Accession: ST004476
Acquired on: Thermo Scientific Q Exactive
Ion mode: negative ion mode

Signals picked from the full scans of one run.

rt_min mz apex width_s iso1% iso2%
12.82 165.019 9.9e4 42 - -
12.82 260.976 7.1e4 30 - -
12.82 301.906 5.3e4 34 - -
12.84 148.906 1.4e5 11 - -
12.85 235.953 1.4e5 26 - -
12.86 97.000 1.3e5 5 - -
12.87 105.955 2.5e5 13 - -
12.87 123.946 4.8e4 15 - -
12.88 96.960 3.1e5 6 - -
12.88 161.045 9.3e4 33 - -
12.89 135.045 9.6e4 3 - -
12.90 96.939 1.3e5 5 - -
12.90 129.019 1.0e5 39 - -
12.90 138.971 6.7e4 10 - -
12.91 147.030 2.3e5 11 - -
12.91 143.916 9.4e4 47 - -
12.92 119.077 2.9e5 11 - -
12.94 118.994 2.5e5 7 - -
12.97 96.939 1.6e5 7 - -
12.97 156.998 1.2e5 168 - -
12.99 148.906 1.2e5 2 - -
12.99 135.045 1.1e5 6 - -
13.00 258.182 1.1e5 10 - -
13.00 186.965 1.0e5 13 - -
13.00 122.025 8.7e4 15 - -
13.01 119.077 2.9e5 5 - -
13.01 106.025 5.3e4 16 - -
13.05 118.993 2.9e5 7 - -
13.05 96.939 2.2e5 6 - -
13.05 134.895 2.0e5 14 - -
13.05 158.939 1.9e5 14 - -
13.05 184.985 1.1e5 29 - -
13.05 98.956 6.7e4 11 - -
13.05 193.024 5.2e4 133 - -
13.06 117.929 1.2e5 19 - -
13.07 194.937 1.8e5 10 - -
13.08 119.076 2.6e5 7 - -
13.08 97.000 2.1e5 4 - -
13.08 148.906 1.1e5 3 - -
13.08 161.913 5.5e4 21 - -
13.09 98.974 2.0e5 28 - -
13.10 390.900 1.3e5 29 - -
13.10 197.895 1.3e5 17 - -
13.10 274.872 1.1e5 17 - -
13.10 135.045 1.1e5 8 - -
13.10 194.900 6.8e4 16 - -
13.10 140.963 6.6e4 8 - -
13.10 136.892 5.7e4 18 - -
13.12 122.025 7.8e4 4 - -
13.15 97.000 2.2e5 6 - -
13.15 106.025 4.7e4 8 - -
13.17 118.993 1.5e5 4 - -
13.17 122.025 8.3e4 4 - -
13.18 96.938 1.3e5 5 - -
13.19 148.906 1.1e5 9 - -
13.19 488.877 4.7e4 25 - -
13.20 254.913 4.5e5 55 - -
13.20 105.955 2.1e5 7 - -
13.20 334.880 1.1e5 33 - -
13.20 532.841 6.3e4 106 - -
13.21 236.903 8.0e4 42 - -
13.21 278.949 7.5e4 53 - -
13.22 135.045 1.1e5 7 - -
13.22 304.188 7.5e4 11 - -
13.22 352.890 6.8e4 39 - -
13.23 272.924 5.1e4 53 - -
13.24 314.880 7.2e4 52 - -
13.25 118.993 2.7e5 8 5 -
13.25 96.939 2.0e5 8 - -
13.33 118.994 2.3e5 5 - -
13.33 98.974 1.8e5 5 - -
13.33 454.838 7.0e4 69 - -
13.33 140.964 5.8e4 11 - -
13.34 120.035 4.9e5 137 - -
13.35 97.000 1.8e5 15 - -
13.36 105.955 2.2e5 22 - -
13.39 119.077 2.4e5 7 - -
13.39 141.071 6.0e4 8 - -
13.39 159.114 5.4e4 11 - -
13.42 96.939 1.5e5 5 - -
13.43 98.974 1.5e5 5 - -
13.44 126.905 2.8e5 28 - -
13.45 119.077 2.8e5 4 5 -
13.46 122.025 8.2e4 15 - -
13.48 98.974 1.2e5 5 - -
13.49 119.077 2.6e5 10 - -
13.50 97.001 1.4e5 4 - -
13.53 96.960 3.3e5 2 - -
13.53 252.924 1.1e5 108 - -
13.57 200.943 4.7e4 144 - -
13.59 118.993 2.7e5 12 - -
13.60 98.974 1.2e5 7 - -
13.61 122.025 7.7e4 10 - -
13.61 192.911 4.7e4 114 - -
13.64 140.964 5.5e4 8 - -
13.64 279.924 4.6e4 126 - -
13.66 148.906 1.1e5 15 - -
13.66 141.071 5.2e4 8 - -
13.68 126.905 2.7e5 5 - -
13.69 195.906 1.3e5 115 16 -
13.70 237.942 5.4e4 100 - -
13.71 161.914 5.8e4 85 - -
13.74 272.883 1.0e5 87 - -
13.79 122.025 7.7e4 19 - -
13.80 119.077 2.8e5 9 - -
13.83 148.906 1.1e5 5 - -
13.84 126.905 2.7e5 19 - -
13.84 135.045 1.2e5 124 - -
13.85 105.955 2.3e5 18 - -
13.87 294.993 6.2e4 86 - -
13.88 238.910 6.6e4 129 - -
13.92 98.974 9.1e4 68 - -
13.97 105.955 2.2e5 9 - -
14.00 148.906 1.1e5 4 - -
14.01 276.895 7.3e4 137 - -
14.07 148.906 1.2e5 4 - -
14.09 119.077 2.6e5 9 - -
14.09 118.994 2.4e5 13 - -
14.11 122.025 7.2e4 5 - -
14.12 396.854 4.7e4 30 - -
14.13 118.993 2.8e5 4 - -
14.15 148.906 1.2e5 5 - -
14.16 105.955 2.1e5 6 - -
14.18 118.993 2.5e5 5 - -
14.18 122.025 8.4e4 5 - -
14.18 140.963 6.6e4 64 - -
14.22 105.955 2.1e5 3 - -
14.23 118.994 2.4e5 4 - -
14.23 148.906 1.4e5 10 - -
14.23 96.939 7.9e4 6 - -
14.23 140.964 5.7e4 12 - -
14.29 141.071 6.3e4 10 - -
14.35 119.076 2.2e5 12 - -
14.41 118.993 2.6e5 8 - -
14.41 96.939 8.1e4 13 - -
14.43 105.955 2.4e5 18 - -
14.46 140.964 5.0e4 4 - -
14.48 148.906 1.1e5 2 - -
14.53 118.993 2.6e5 3 - -
14.56 96.939 6.8e4 10 - -
14.56 259.924 4.4e4 83 - -
14.57 118.994 2.6e5 4 - -
14.57 156.998 1.6e5 146 - -
14.58 140.964 5.6e4 2 - -
14.59 105.955 2.3e5 12 - -
14.69 154.947 5.1e4 83 - -
14.70 119.077 2.7e5 5 - -
14.70 97.000 7.2e4 23 - -
14.70 205.160 5.1e4 125 - -
14.75 119.077 2.4e5 6 - -
14.75 97.001 6.5e4 5 - -
14.75 141.071 5.8e4 5 - -
14.76 148.906 1.1e5 7 - -
14.76 136.863 8.3e4 128 - -
14.77 181.947 2.9e5 132 - -
14.78 118.993 2.8e5 10 - -
14.78 96.939 6.2e4 16 - -
14.78 140.964 5.4e4 13 - -
14.79 105.955 2.2e5 5 - -
14.79 200.023 7.4e4 109 - -
14.80 143.991 8.3e4 91 - -
14.85 105.955 2.1e5 4 - -
14.86 196.994 4.5e4 80 - -
14.87 148.906 1.1e5 4 - -
14.88 122.025 8.6e4 39 - -
14.91 141.071 6.6e4 22 - -
14.94 118.993 2.7e5 10 - -
15.00 105.955 2.3e5 2 - -
15.00 181.009 9.0e4 73 - -
15.02 119.076 2.2e5 5 - -
15.02 95.980 1.1e5 136 - -
15.07 148.906 1.1e5 7 - -
15.10 172.958 1.9e5 107 - -
15.11 119.077 2.6e5 6 - -
15.12 157.976 1.1e5 102 - -
15.12 148.906 1.1e5 9 - -
15.13 237.950 4.9e4 53 - -
15.14 76.970 7.4e4 137 - -
15.17 124.984 8.9e4 116 - -
15.17 313.931 7.7e4 65 - -
15.19 301.906 6.1e4 129 - -
15.20 236.953 1.4e5 119 - -
15.20 140.964 6.1e4 12 - -
15.23 126.905 2.1e5 26 - -
15.23 158.944 4.7e4 99 - -
15.24 260.892 5.3e4 111 - -
15.25 118.993 2.6e5 4 - -
15.25 122.025 8.4e4 13 - -
15.25 200.955 5.7e4 102 - -
15.28 148.906 1.0e5 9 - -
15.32 105.955 2.6e5 24 - -
15.34 122.025 9.7e4 4 - -
15.34 140.963 7.9e4 15 - -
15.35 119.077 3.8e5 8 - -
15.36 223.020 7.9e4 78 - -
15.36 123.946 4.6e4 27 - -
15.37 278.000 1.3e5 56 - -
15.37 166.014 8.1e4 15 - -
15.37 158.090 5.4e4 13 - -
15.37 282.958 5.2e4 79 - -
